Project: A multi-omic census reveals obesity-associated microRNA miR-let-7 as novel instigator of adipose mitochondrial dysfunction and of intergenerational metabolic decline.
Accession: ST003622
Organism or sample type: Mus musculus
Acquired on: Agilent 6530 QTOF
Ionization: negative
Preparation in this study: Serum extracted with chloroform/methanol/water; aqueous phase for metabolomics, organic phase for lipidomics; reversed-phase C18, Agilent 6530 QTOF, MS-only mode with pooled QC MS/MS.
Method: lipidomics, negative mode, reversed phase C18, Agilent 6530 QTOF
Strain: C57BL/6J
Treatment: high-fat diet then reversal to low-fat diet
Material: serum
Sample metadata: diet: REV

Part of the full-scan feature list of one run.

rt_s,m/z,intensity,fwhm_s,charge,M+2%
7,240.976,1.2e3,12,-,-
7,309.175,1.9e3,12,1,-
8,195.081,1.4e3,3,-,-
10,195.084,1.4e3,8,-,-
11,197.050,1.4e3,3,-,-
11,340.121,1.4e3,5,-,-
12,709.018,1.3e3,6,-,-
12,483.137,1.2e3,12,-,-
12,279.234,1.7e3,12,-,-
13,300.010,1.7e3,12,-,-
13,155.005,1.5e3,6,-,-
13,358.996,1.5e3,4,-,-
15,217.121,2.3e3,4,-,-
16,209.005,1.3e3,9,-,-
16,216.937,1.3e3,2,-,-
16,197.052,1.2e3,2,-,-
18,1040.039,2.3e3,4,-,-
35,958.970,2.9e3,29,-,-
38,1038.002,1.3e3,8,-,-
39,1340.984,2.9e3,27,1,-
40,1036.346,1.3e3,3,-,-
44,1648.988,3.1e3,28,-,-
45,232.977,3.2e3,6,-,-
45,374.993,2.5e3,11,-,-
45,401.137,1.7e3,4,-,-
45,621.001,1.4e3,6,-,-
46,121.032,2.3e3,6,-,-
46,456.996,1.6e3,6,-,-
46,538.997,1.5e3,6,-,-
46,397.227,1.4e3,2,-,-
46,376.103,1.3e3,4,-,-
46,314.981,1.3e3,5,-,-
46,871.516,3.2e3,2,1,44
46,607.358,2.4e3,2,-,-
46,132.868,1.8e3,5,-,-
46,305.213,1.5e3,5,-,-
46,939.584,1.4e3,3,-,-
46,255.011,1.1e3,6,-,-
47,421.158,2.8e3,7,-,-
47,169.123,2.7e3,3,-,-
47,619.290,2.0e3,2,-,-
47,453.283,2.0e3,3,-,-
47,563.331,1.8e3,3,-,-
47,134.866,1.8e3,6,-,-
47,257.177,1.4e3,2,-,-
47,227.198,1.3e3,4,-,-
47,138.020,1.2e3,5,-,-
47,821.489,1.1e3,4,-,-
47,279.231,1.7e3,8,-,-
47,256.234,1.4e3,4,-,-
47,249.148,1.4e3,2,-,-
47,447.230,1.3e3,4,-,-
47,300.012,1.3e3,3,-,-
47,622.305,1.2e3,3,-,-
47,226.148,1.1e3,3,-,-
48,543.352,3.4e3,5,1,-
48,276.991,2.2e3,5,-,-
48,620.298,2.1e3,2,-,-
48,234.977,1.6e3,5,-,-
48,227.201,1.5e3,5,-,-
48,283.033,1.4e3,5,-,-
48,217.162,1.3e3,5,-,-
48,698.322,1.3e3,4,-,-
48,215.035,3.4e3,6,-,-
48,224.024,2.4e3,7,-,-
48,305.216,2.0e3,4,-,-
48,777.462,1.8e3,3,-,-
48,101.006,1.8e3,3,-,-
48,407.194,1.6e3,2,-,-
48,146.976,1.4e3,3,-,-
48,386.236,1.3e3,4,-,-
48,219.006,1.3e3,5,-,-
48,415.306,1.3e3,5,-,-
48,429.298,1.3e3,4,-,-
48,209.005,1.2e3,5,-,-
48,96.969,1.1e3,4,-,-
49,60.018,3.5e3,122,-,-
49,293.050,2.9e3,5,-,-
49,269.213,2.5e3,5,-,-
49,276.994,2.3e3,6,-,-
49,151.001,1.6e3,5,-,-
49,306.028,1.5e3,5,-,-
49,359.184,1.4e3,3,-,-
49,621.315,1.4e3,4,-,-
49,499.325,1.4e3,4,-,-
49,311.168,1.2e3,2,-,-
49,377.155,2.0e3,3,-,-
49,489.277,1.9e3,5,-,-
49,197.050,1.8e3,4,-,-
49,292.030,1.7e3,5,-,-
49,608.313,1.6e3,2,-,-
49,375.182,1.5e3,5,-,-
49,405.197,1.4e3,4,-,-
49,421.233,1.2e3,3,-,-
50,401.131,1.2e3,3,-,-
50,962.024,3.5e3,5,-,-
50,503.312,1.8e3,2,-,-
50,483.274,1.5e3,4,-,-
50,626.168,1.2e3,3,-,-
51,1162.183,3.2e3,4,1,-
51,1246.187,2.0e3,2,-,-
51,1214.183,2.0e3,4,-,-
52,689.406,1.9e3,9,-,-
52,1198.189,1.4e3,6,-,-
52,1212.198,1.3e3,6,-,-
52,337.208,2.8e3,6,-,-
52,1186.148,2.4e3,5,-,-
52,1051.947,2.2e3,5,-,-
53,1024.041,3.4e3,6,1,-
53,573.329,1.5e3,5,-,-
53,1116.140,2.0e3,3,-,-
53,1092.140,1.6e3,2,-,-
54,545.015,2.3e3,14,-,-
54,1064.028,1.6e3,6,-,-
54,601.347,2.6e3,11,-,-
54,570.336,2.6e3,5,-,-
55,381.234,2.8e3,7,-,-
55,341.113,2.6e3,14,-,-
55,425.258,2.0e3,5,-,-
55,645.381,1.8e3,9,-,-
55,183.139,1.8e3,4,-,-
55,469.283,1.5e3,5,-,-
55,627.017,1.5e3,12,-,-
55,528.293,1.6e3,4,-,-
55,539.321,1.4e3,7,-,-
55,621.003,1.2e3,3,3,-
56,689.176,3.2e3,8,-,-
56,291.009,2.8e3,13,-,-
56,401.135,2.2e3,4,-,-
56,373.011,2.0e3,12,-,-
56,337.215,1.7e3,5,-,-
56,146.981,1.5e3,5,-,-
56,674.409,1.4e3,7,-,-
56,551.033,1.4e3,4,-,-
56,197.964,1.4e3,5,-,-
56,349.203,1.3e3,4,-,-
56,231.049,1.3e3,2,-,-
56,61.989,3.4e3,16,-,-
56,174.002,3.4e3,13,-,-
56,353.220,2.6e3,7,-,-
56,710.324,1.7e3,3,-,-
56,203.030,1.6e3,7,-,-
56,422.136,1.6e3,3,-,-
56,417.037,1.4e3,5,-,-
56,478.291,1.2e3,5,-,-
56,625.317,1.1e3,3,-,-
57,269.090,3.5e3,15,-,-
57,325.196,3.2e3,5,-,-
57,469.029,3.0e3,15,-,-
57,335.034,2.9e3,10,-,-
57,116.973,2.9e3,16,-,-
57,608.355,2.8e3,13,-,-
57,609.357,2.7e3,8,1,-
57,276.993,2.7e3,8,-,-
57,509.289,1.9e3,6,-,-
57,777.490,1.7e3,7,-,-
57,421.181,1.6e3,4,-,-
57,538.998,1.6e3,8,-,-
57,321.203,1.3e3,4,-,-
57,255.014,1.3e3,4,-,-
57,624.333,1.3e3,4,-,-
57,335.220,1.2e3,2,-,-
57,185.046,1.2e3,4,-,-
57,180.973,1.2e3,6,-,-
57,482.153,1.2e3,6,-,-
57,388.253,3.5e3,5,-,-
57,151.000,2.6e3,9,-,-
57,101.003,2.5e3,8,-,-
57,306.027,2.0e3,18,-,-
57,733.451,1.7e3,3,-,-
57,329.017,1.4e3,10,-,-
57,380.247,1.3e3,6,-,-
57,512.313,1.2e3,5,-,-
58,295.227,3.3e3,14,-,-
58,475.215,3.0e3,13,-,-
58,389.289,2.6e3,64,-,-
58,653.303,2.2e3,4,-,-
58,209.004,1.8e3,10,-,-
58,1071.661,1.7e3,4,-,-
58,233.029,1.3e3,4,-,-
58,431.195,1.1e3,3,-,-
58,277.183,3.6e3,14,-,-
58,753.189,2.6e3,6,1,-
58,340.126,1.9e3,19,-,-
58,818.338,1.7e3,12,1,-
58,495.295,1.6e3,6,-,-
58,499.266,1.5e3,3,-,-
58,496.294,1.4e3,7,-,-
58,824.354,1.3e3,11,-,-
58,900.338,1.3e3,7,-,-
58,365.032,1.3e3,6,-,-
58,272.231,1.2e3,5,-,-
58,636.320,1.1e3,4,-,-
59,450.263,2.8e3,6,-,-
59,309.176,2.7e3,14,-,-
59,221.021,2.3e3,10,-,-
59,733.466,2.1e3,7,-,-
59,267.195,1.7e3,5,-,-
59,565.329,1.3e3,7,-,-
59,807.497,1.2e3,5,-,-
59,161.047,1.2e3,20,-,-
59,253.032,3.4e3,11,-,-
59,143.024,3.1e3,18,-,-
59,630.388,2.8e3,4,-,-
59,300.009,1.8e3,47,-,-
59,557.326,1.7e3,7,-,-
60,209.155,3.3e3,5,-,-
60,155.001,2.4e3,13,-,-
60,336.184,2.3e3,8,-,-
60,219.006,1.4e3,12,-,-
60,571.331,1.4e3,11,-,-
60,235.170,3.1e3,7,-,-
60,237.150,3.1e3,6,-,-
60,1080.005,1.4e3,4,-,-
60,233.023,1.3e3,11,-,-
60,647.349,1.2e3,7,-,-
61,568.330,3.3e3,11,-,-
61,172.032,2.8e3,19,-,-
61,563.331,2.3e3,7,-,-
61,181.008,2.1e3,9,-,-
61,351.213,1.9e3,4,-,-
61,415.307,1.4e3,3,-,-
61,510.299,1.4e3,10,-,-
61,530.327,1.4e3,4,-,-
61,569.326,1.3e3,5,-,-
61,842.340,1.2e3,10,-,-
61,844.448,1.2e3,4,-,-
61,690.423,1.1e3,4,-,-
61,656.345,1.1e3,3,-,-
61,291.199,3.3e3,27,-,-
61,742.353,3.3e3,11,1,-
61,225.008,2.6e3,9,-,-
61,451.271,2.3e3,7,1,-
61,303.158,2.3e3,8,-,-
61,217.122,1.9e3,3,-,-
61,337.222,1.6e3,4,-,-
61,314.983,1.4e3,15,-,-
62,221.024,2.8e3,19,-,-
62,283.032,2.3e3,27,-,-
62,689.437,2.2e3,6,-,-
62,817.203,1.3e3,8,-,-
62,220.084,1.2e3,21,-,-
62,447.216,1.2e3,14,-,-
62,533.287,1.2e3,10,-,-
62,473.279,1.2e3,11,-,-
62,1285.682,1.1e3,9,-,-
62,309.179,2.7e3,7,-,-
62,181.011,2.0e3,11,-,-
62,128.035,1.4e3,26,-,-
62,173.082,1.1e3,6,-,-
63,709.355,1.9e3,9,-,-
63,599.354,1.5e3,8,-,-
63,1261.681,1.4e3,11,-,-
63,303.001,1.3e3,8,-,-
63,455.243,1.3e3,4,-,-
63,639.364,1.1e3,8,-,-
63,505.280,3.3e3,5,-,-
63,564.329,2.5e3,11,-,-
63,121.033,1.8e3,70,-,-
63,569.332,1.5e3,9,-,-
63,787.537,1.3e3,4,-,-
63,233.153,1.3e3,3,-,-
63,510.308,1.2e3,4,-,-
63,385.199,1.1e3,4,-,-
64,425.234,2.8e3,5,1,-
64,1179.678,2.6e3,8,1,-
64,185.154,2.1e3,9,-,-
64,1204.680,2.1e3,9,1,-
64,295.219,1.9e3,2,-,-
64,1641.007,1.8e3,6,1,59
64,573.339,1.6e3,7,-,-
64,527.306,1.4e3,4,-,-
64,774.442,1.4e3,8,1,-
64,1227.680,1.3e3,9,-,-
64,598.337,1.2e3,8,-,-
64,135.031,2.3e3,15,-,-
64,645.405,2.3e3,8,-,-
64,800.418,1.8e3,5,-,-
64,183.006,1.7e3,17,-,-
64,1617.010,1.5e3,5,1,52
64,784.338,1.3e3,10,-,-
64,267.155,1.1e3,10,-,-
65,662.360,3.0e3,10,1,-
65,1169.676,2.8e3,7,1,29
65,718.413,2.2e3,3,-,-
65,1043.610,1.9e3,7,1,-
65,1019.609,1.8e3,10,1,-
65,1665.006,1.7e3,5,1,45
65,565.320,1.3e3,4,-,-
65,279.233,2.6e3,56,-,-
65,1203.679,2.1e3,8,-,-
65,483.248,1.4e3,4,-,-
66,760.337,3.0e3,10,1,-
66,583.293,2.6e3,7,-,-
66,299.257,2.4e3,11,-,-
66,656.332,2.0e3,7,-,-
66,337.227,1.5e3,9,-,-
66,459.249,1.4e3,5,-,-
66,133.033,1.3e3,16,-,-
66,664.295,1.3e3,6,-,-
66,280.158,1.2e3,6,-,-
66,169.061,1.1e3,7,-,-
66,292.029,2.7e3,11,-,-
66,138.021,1.6e3,34,-,-
67,351.215,3.4e3,6,-,-
67,558.289,3.2e3,8,-,-
67,369.210,2.9e3,6,-,-
67,309.177,2.7e3,7,-,-
67,352.214,2.0e3,30,-,-
67,756.397,2.0e3,7,1,-
67,101.022,1.3e3,4,-,-
67,688.287,1.2e3,4,-,-
67,195.995,1.2e3,5,-,-
67,640.294,1.1e3,7,-,-
67,674.390,2.5e3,7,-,-
67,675.410,1.9e3,3,-,-
67,730.416,1.7e3,8,1,-
67,335.033,1.4e3,4,-,-
67,297.086,1.2e3,15,-,-
68,155.004,2.7e3,15,-,-
68,321.218,2.2e3,3,-,-
68,294.180,1.8e3,9,-,-
68,397.232,1.2e3,13,-,-
68,559.290,2.5e3,7,-,-
68,599.327,2.3e3,4,-,-
68,353.211,1.8e3,7,-,-
68,195.082,1.8e3,5,-,-
68,374.994,1.8e3,20,-,-
68,311.168,1.6e3,16,-,-
68,203.030,1.4e3,17,-,-
68,381.248,1.1e3,2,-,-
68,173.079,1.1e3,9,-,-
69,686.372,3.1e3,5,1,-
69,239.071,1.2e3,4,-,-
69,202.036,1.1e3,5,-,-
69,143.025,2.9e3,5,-,-
69,601.374,2.4e3,8,-,-
69,559.298,1.8e3,4,-,-
69,511.311,1.5e3,7,-,-
69,585.343,1.2e3,4,-,-
69,600.348,1.2e3,5,-,-
70,794.341,2.2e3,10,-,-
70,306.173,1.4e3,4,-,-
70,995.610,1.4e3,9,1,-
70,696.368,1.1e3,5,-,-
70,375.191,1.1e3,5,-,-
70,1569.012,1.1e3,4,1,-
71,1213.684,2.8e3,6,1,31
71,1050.941,1.6e3,5,-,-
71,800.358,1.5e3,8,-,-
71,541.328,1.4e3,9,-,-
72,232.976,3.5e3,36,-,-
72,1207.668,2.7e3,6,1,-
72,283.263,2.0e3,29,-,-
72,1627.008,1.8e3,5,1,48
72,337.233,1.5e3,11,-,-
72,652.337,1.3e3,3,-,-
72,449.152,1.3e3,14,-,-
72,531.339,3.1e3,6,-,-
72,686.382,2.6e3,3,1,-
72,236.973,2.1e3,20,-,-
72,181.010,2.1e3,22,-,-
72,240.976,1.9e3,26,-,-
72,435.253,1.9e3,7,-,-
72,375.182,1.5e3,3,-,-
72,233.021,1.2e3,3,-,-
72,719.443,1.2e3,9,-,-
73,301.003,3.3e3,31,1,-
73,558.347,2.6e3,4,-,-
73,532.310,2.0e3,4,-,-
73,592.302,1.4e3,8,-,-
73,612.329,1.3e3,8,-,-
73,467.283,1.3e3,8,1,-
73,330.264,1.1e3,4,-,-
73,1571.021,2.2e3,5,1,52
73,588.348,1.2e3,7,-,-
74,1594.015,3.4e3,6,1,27
74,294.180,1.5e3,16,-,-
74,652.329,1.2e3,5,-,-
74,249.979,1.5e3,13,-,-
74,761.450,1.4e3,9,1,-
75,1100.696,2.7e3,9,-,-
75,475.223,2.3e3,9,-,-
75,1157.695,2.2e3,10,1,29
75,1125.706,1.4e3,11,-,-
75,607.360,1.1e3,3,-,-
75,415.232,2.9e3,5,1,-
75,686.370,2.8e3,5,-,-
75,283.261,2.0e3,5,-,-
75,441.266,1.8e3,10,-,-
75,753.189,1.2e3,15,-,-
76,415.303,1.9e3,30,-,-
76,876.343,1.5e3,10,-,-
76,401.140,1.4e3,7,-,-
76,314.981,1.2e3,21,-,-
76,947.609,2.3e3,5,1,-
76,253.032,1.5e3,7,-,-
76,233.023,1.4e3,6,-,-
77,218.934,3.4e3,36,-,-
77,197.050,2.2e3,70,-,-
